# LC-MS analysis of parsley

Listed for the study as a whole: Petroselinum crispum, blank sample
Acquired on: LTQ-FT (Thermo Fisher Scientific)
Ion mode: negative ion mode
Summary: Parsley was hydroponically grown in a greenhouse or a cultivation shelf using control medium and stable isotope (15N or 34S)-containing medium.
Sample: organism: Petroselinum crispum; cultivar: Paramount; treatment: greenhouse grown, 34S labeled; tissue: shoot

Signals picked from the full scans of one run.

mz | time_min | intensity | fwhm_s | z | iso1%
585.1856 | 42.49 | 2.1e4 | 16 | - | -
641.3023 | 42.56 | 1.2e5 | 40 | - | -
657.2777 | 42.56 | 1.0e5 | 10 | 1 | 24
709.1614 | 42.56 | 9.6e4 | 18 | - | -
499.2398 | 42.56 | 4.2e4 | 18 | - | -
613.2141 | 42.56 | 4.1e4 | 13 | - | -
537.3309 | 42.56 | 1.5e4 | 25 | - | -
991.4775 | 42.56 | 1.4e4 | 13 | - | -
659.2186 | 42.61 | 1.2e5 | 18 | - | -
781.2179 | 42.61 | 8.7e4 | 15 | - | -
877.3720 | 42.61 | 8.7e4 | 15 | 1 | 41
501.1615 | 42.61 | 7.2e4 | 23 | 1 | 36
871.3277 | 42.61 | 6.7e4 | 13 | - | -
477.1407 | 42.61 | 5.5e4 | 15 | - | -
843.2495 | 42.61 | 4.8e4 | 13 | - | -
643.2233 | 42.61 | 3.9e4 | 23 | - | -
387.1090 | 42.61 | 3.7e4 | 15 | - | -
967.4100 | 42.61 | 2.8e4 | 20 | - | -
357.0977 | 42.61 | 2.4e4 | 11 | - | -
695.2058 | 42.61 | 2.4e4 | 25 | - | -
783.2216 | 42.61 | 2.0e4 | 11 | - | -
303.0913 | 42.61 | 1.7e4 | 19 | - | -
1015.3688 | 42.66 | 7.6e4 | 11 | 1 | 53
417.1773 | 42.66 | 7.2e4 | 26 | 1 | 18
633.2388 | 42.66 | 4.9e4 | 19 | - | -
1021.3266 | 42.66 | 3.7e4 | 33 | - | -
419.1933 | 42.66 | 3.7e4 | 28 | - | -
1108.3251 | 42.66 | 3.4e4 | 11 | - | -
860.4300 | 42.66 | 2.9e4 | 26 | - | -
597.3176 | 42.66 | 1.3e4 | 19 | - | -
861.2861 | 42.70 | 1.2e5 | 11 | 1 | 49
959.3424 | 42.70 | 5.6e4 | 13 | - | -
863.4237 | 42.70 | 5.4e4 | 31 | 1 | 38
631.1859 | 42.70 | 3.7e4 | 19 | - | -
645.2002 | 42.70 | 3.6e4 | 27 | - | -
331.1769 | 42.70 | 3.4e4 | 29 | - | -
714.3043 | 42.70 | 2.2e4 | 19 | - | -
651.4362 | 42.70 | 2.1e4 | 18 | - | -
758.2538 | 42.70 | 1.7e4 | 29 | - | -
650.7190 | 42.70 | 1.4e4 | 13 | - | -
